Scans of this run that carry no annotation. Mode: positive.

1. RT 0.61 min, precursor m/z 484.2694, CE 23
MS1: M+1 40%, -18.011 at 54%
# >33%
54.2427	90.8309	115.5073	117.6730	158.3269	190.3181	484.2745

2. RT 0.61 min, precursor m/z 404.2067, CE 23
# >33%
55.2218	55.5612	59.8498	68.3815	107.5185	145.5916	158.0586	184.6367	390.5038

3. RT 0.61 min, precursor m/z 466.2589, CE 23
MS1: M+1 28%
# >33%
107.0785	111.0018	321.3985	422.3992

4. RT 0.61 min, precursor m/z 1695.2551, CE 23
# >33%
199.0571	219.2177	1177.9652

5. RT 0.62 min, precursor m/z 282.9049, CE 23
# >33%
273.3384	277.0442

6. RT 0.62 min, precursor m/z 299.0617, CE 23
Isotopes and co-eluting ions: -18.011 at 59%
# >33%
50.2282	55.4746	56.5697	61.3107	75.3641	81.9030	110.3484	124.1786	129.3128	173.6149	299.0631

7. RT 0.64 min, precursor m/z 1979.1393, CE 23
# >33%
167.5291	185.1584	189.2842	193.9626	197.4905	222.3714	224.0782	370.0273	724.0672	1061.5293

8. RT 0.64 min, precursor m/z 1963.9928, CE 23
# >33%
166.5059	170.4110	178.8254	260.5002	313.3037	426.5136	474.7099	550.9906	589.5868	599.4072	724.4799	727.9773	1449.3315	1845.0280

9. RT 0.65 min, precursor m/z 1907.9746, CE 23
# >33%
168.9859	181.7466	199.2008	231.1825	257.1643	303.4360	772.4907	1210.7729	1349.3381	1675.7449	1717.7399	1803.3920

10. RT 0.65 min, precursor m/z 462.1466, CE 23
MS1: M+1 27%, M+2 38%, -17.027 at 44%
# >33%
78.9624	111.9888	335.9181	401.3177	415.3670

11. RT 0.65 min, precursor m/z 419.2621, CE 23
# >33%
51.7205	51.7267	53.2816	73.5114	74.4855	94.7208	138.0014	182.5026	217.8903

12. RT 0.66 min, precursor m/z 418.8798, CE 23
# >33%
52.8659	61.9054	63.4210	67.8539	72.5227	76.1900	92.5993	106.6155	119.6036	120.0295	146.4348	148.2393	218.2749

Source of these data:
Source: Homo sapiens
Acquired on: Thermo Orbitrap Exploris 240
Time: 72 hours post infection
Treatment: HCMV infection (TB40/E-GFP)
Material: cultured fibroblast cells
Strain: HFF-hTERT fibroblasts
Sample: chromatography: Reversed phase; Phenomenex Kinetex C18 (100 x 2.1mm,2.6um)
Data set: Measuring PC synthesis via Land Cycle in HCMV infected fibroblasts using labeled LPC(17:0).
